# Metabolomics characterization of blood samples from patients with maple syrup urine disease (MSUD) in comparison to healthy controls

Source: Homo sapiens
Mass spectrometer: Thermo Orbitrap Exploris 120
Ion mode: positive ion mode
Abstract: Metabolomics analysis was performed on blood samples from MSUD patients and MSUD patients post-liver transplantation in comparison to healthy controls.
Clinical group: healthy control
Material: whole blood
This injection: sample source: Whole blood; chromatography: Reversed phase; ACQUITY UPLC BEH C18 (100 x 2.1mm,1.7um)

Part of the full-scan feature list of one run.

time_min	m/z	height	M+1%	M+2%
1.89	368.2431	8.0e5	-	-
1.89	398.2901	7.5e5	25	-
1.89	389.1725	5.6e5	25	-
1.89	369.2038	4.5e5	-	-
1.89	131.9744	4.1e5	-	-
1.89	553.3099	2.0e5	-	-
1.89	294.2144	2.0e5	-	-
1.89	155.9930	1.8e5	-	-
1.89	383.2192	1.4e5	-	-
1.89	332.2301	1.4e5	-	-
1.89	266.6097	1.4e5	-	-
1.90	407.2405	1.5e6	22	-
1.90	423.2144	9.5e5	-	-
1.90	430.3163	8.7e5	-	-
1.90	396.2744	8.1e5	25	-
1.90	482.3243	4.6e5	30	-
1.90	426.2851	3.7e5	-	-
1.90	555.3069	2.9e5	53	-
1.90	403.2884	2.6e5	-	-
1.90	77.9988	2.5e5	-	-
1.90	110.0227	1.8e5	-	-
1.90	452.3005	1.7e5	-	-
1.90	240.6057	1.7e5	-	-
1.90	356.2432	1.6e5	-	-
1.90	297.2060	1.5e5	-	-
1.90	261.1849	1.3e5	-	-
1.90	370.2588	1.4e6	19	-
1.90	375.2142	1.1e6	22	-
1.90	569.3226	8.7e5	64	-
1.90	391.1882	7.9e5	22	-
1.90	373.1985	5.2e5	-	-
1.90	568.8166	4.5e5	-	-
1.90	556.3146	4.5e5	-	-
1.90	297.2424	4.1e5	-	-
1.90	429.3041	3.6e5	-	-
1.90	350.2406	3.4e5	-	-
1.90	546.3202	2.9e5	-	-
1.90	560.8191	2.6e5	-	-
1.90	360.2744	2.6e5	-	-
1.90	112.5197	2.4e5	-	-
1.90	445.1987	1.4e5	-	-
1.90	233.1536	1.4e5	-	-
1.91	330.2639	1.1e6	-	-
1.91	494.2878	6.1e5	33	-
1.91	372.2744	6.1e5	-	-
1.91	99.0139	6.1e5	-	-
1.91	358.2952	5.3e5	-	-
1.91	464.2416	3.0e5	-	-
1.91	431.2401	3.0e5	-	-
1.91	392.2430	2.8e5	-	-
1.91	544.3035	2.8e5	-	-
1.91	365.1725	2.3e5	-	-
1.91	371.3268	2.3e5	-	-
1.91	454.3164	2.2e5	-	-
1.91	413.1724	2.0e5	-	-
1.91	419.1830	1.9e5	-	-
1.91	368.2510	1.9e5	-	-
1.91	393.2039	1.6e5	-	-
1.91	442.3165	1.5e5	-	-
1.91	458.3114	1.4e5	-	-
1.91	119.0857	1.2e5	-	-
1.91	279.1955	1.2e5	-	-
1.91	329.0052	3.1e5	-	-
1.91	420.2743	2.9e5	-	-
1.91	561.3062	2.5e5	-	-
1.91	400.3057	2.5e5	-	-
1.91	431.3200	2.1e5	-	-
1.91	831.5567	2.0e5	-	-
1.91	403.2090	1.8e5	-	-
1.91	447.2145	1.8e5	-	-
1.91	116.0708	1.7e5	-	-
1.91	590.3279	1.6e5	-	-
1.91	151.0754	1.5e5	-	-
1.92	349.2373	1.5e6	-	-
1.92	480.3086	4.1e5	-	-
1.92	462.2978	4.0e5	-	-
1.92	582.3306	3.5e5	-	-
1.92	574.8673	3.4e5	-	-
1.92	556.8166	3.4e5	-	-
1.92	311.1853	3.4e5	-	-
1.92	327.0081	3.2e5	-	-
1.92	528.3082	2.8e5	-	-
1.92	832.5699	2.4e5	-	-
1.92	424.2179	2.4e5	-	-
1.92	297.1332	2.3e5	-	-
1.92	431.2063	2.1e5	-	-
1.92	369.2465	1.7e5	-	-
1.92	237.1849	1.7e5	-	-
1.92	464.3136	1.7e5	-	-
1.92	573.8595	1.5e5	-	-
1.92	540.8217	1.5e5	-	-
1.92	235.1329	1.3e6	14	-
1.92	313.2373	7.0e5	-	-
1.92	331.2268	5.5e5	-	-
1.92	394.2588	3.3e5	-	-
1.92	456.4047	2.6e5	-	-
1.92	539.3119	2.5e5	62	-
1.92	453.1883	1.5e5	-	-
1.92	547.3240	1.5e5	-	-
1.92	466.3293	1.3e5	-	-
1.93	791.5632	6.1e5	-	-
1.93	560.3175	2.9e5	-	-
1.93	135.0806	2.0e5	-	-
1.93	183.9883	1.9e5	-	-
1.93	540.3025	1.8e5	-	-
1.93	520.3041	1.4e5	-	-
1.93	506.2886	1.2e5	-	-
1.93	278.2195	1.5e5	-	-
1.93	552.3192	1.5e5	-	-
1.93	410.1778	1.4e5	-	-
1.93	313.2161	1.4e5	-	-
1.93	460.2477	1.2e5	-	-
1.93	183.1379	1.2e5	-	-
1.93	562.3332	9.8e5	28	-
1.93	404.2197	7.8e5	-	-
1.93	455.1743	2.6e5	-	-
1.93	397.1992	2.1e5	-	-
1.93	583.3375	2.0e5	-	-
1.93	234.6663	1.8e5	-	-
1.93	575.7786	1.6e5	-	-
1.93	177.1274	1.5e5	-	-
1.93	465.1802	1.4e5	-	-
1.93	577.8223	1.3e5	-	-
1.93	119.0848	1.2e5	-	-
1.93	553.8117	1.1e5	-	-
1.94	130.5218	4.7e5	-	-
1.94	262.0864	3.8e5	-	-
1.94	474.2688	3.3e5	-	-
1.94	235.0690	3.2e5	-	-
1.94	867.3722	2.8e5	59	-
1.94	331.2672	2.1e5	-	-
1.94	282.5996	2.1e5	-	-
1.94	792.5672	1.9e5	-	-
1.94	561.8089	1.5e5	-	-
1.94	552.3023	1.3e5	-	-
1.94	790.5599	1.3e6	-	-
1.94	277.2162	7.9e5	-	-
1.94	409.1751	6.7e5	-	-
1.94	425.1490	5.7e5	-	-
1.94	295.1904	4.8e5	-	-
1.94	814.5605	3.6e5	42	-
1.94	547.2917	2.8e5	-	-
1.94	201.1849	2.2e5	-	-
1.94	256.2271	1.6e5	-	-
1.94	846.4421	1.3e5	-	-
1.94	452.2489	1.3e5	-	-
1.95	561.3251	5.8e5	77	-
1.95	575.3687	2.1e5	-	-
1.95	846.5495	1.6e5	-	-
1.95	498.2728	1.5e5	-	-
1.95	583.8399	1.4e5	-	-
1.95	351.1932	6.1e5	18	-
1.95	328.2483	2.2e5	-	-
1.95	522.3556	2.0e5	-	-
1.95	445.2464	1.6e5	-	-
1.95	789.5476	1.6e5	-	-
1.95	816.5402	1.4e5	-	-
1.95	485.2652	1.4e5	-	-
1.95	419.2196	1.2e5	-	-
1.96	179.1066	8.1e5	-	-
1.96	417.2176	3.9e5	-	-
1.96	449.2296	1.9e5	-	-
1.96	255.1955	1.8e5	-	-
1.96	300.2533	1.7e5	-	-
1.96	329.1497	1.5e5	-	-
1.96	217.1223	1.3e5	-	-
1.96	529.3124	1.1e5	-	-
1.96	541.3279	4.6e5	-	-
1.96	368.4250	3.4e5	-	-
1.96	848.5652	2.8e5	-	-
1.96	575.2768	2.6e5	-	-
1.96	422.2900	2.6e5	-	-
1.96	540.3197	2.1e5	-	-
1.96	510.2382	1.9e5	-	-
1.96	399.2140	1.9e5	-	-
1.96	276.0956	1.8e5	-	-
1.96	542.3239	1.7e5	-	-
1.96	256.0839	1.5e5	-	-
1.96	574.3331	1.4e5	-	-
1.96	426.1525	1.3e5	-	-
1.96	213.1486	1.2e5	-	-
1.97	281.1384	4.0e5	-	-
1.97	434.2451	2.6e5	-	-
1.97	559.3095	1.9e5	-	-
1.97	800.5448	1.4e5	-	-
1.97	554.3348	1.4e5	-	-
1.97	851.3984	1.2e5	-	-
1.97	279.1956	1.2e5	-	-
1.97	99.0139	5.2e5	-	-
1.97	458.2539	3.6e5	-	-
1.97	249.1486	2.3e5	-	-
1.97	488.3008	2.0e5	-	-
1.97	749.4241	1.9e5	-	-
1.97	429.2610	1.5e5	-	-
1.97	808.5691	9.3e5	-	-
1.97	473.2647	9.3e5	-	-
1.97	391.2457	5.0e5	-	-
1.97	333.2424	4.8e5	-	-
1.97	354.2639	3.5e5	-	-
1.97	408.1832	2.3e5	-	-
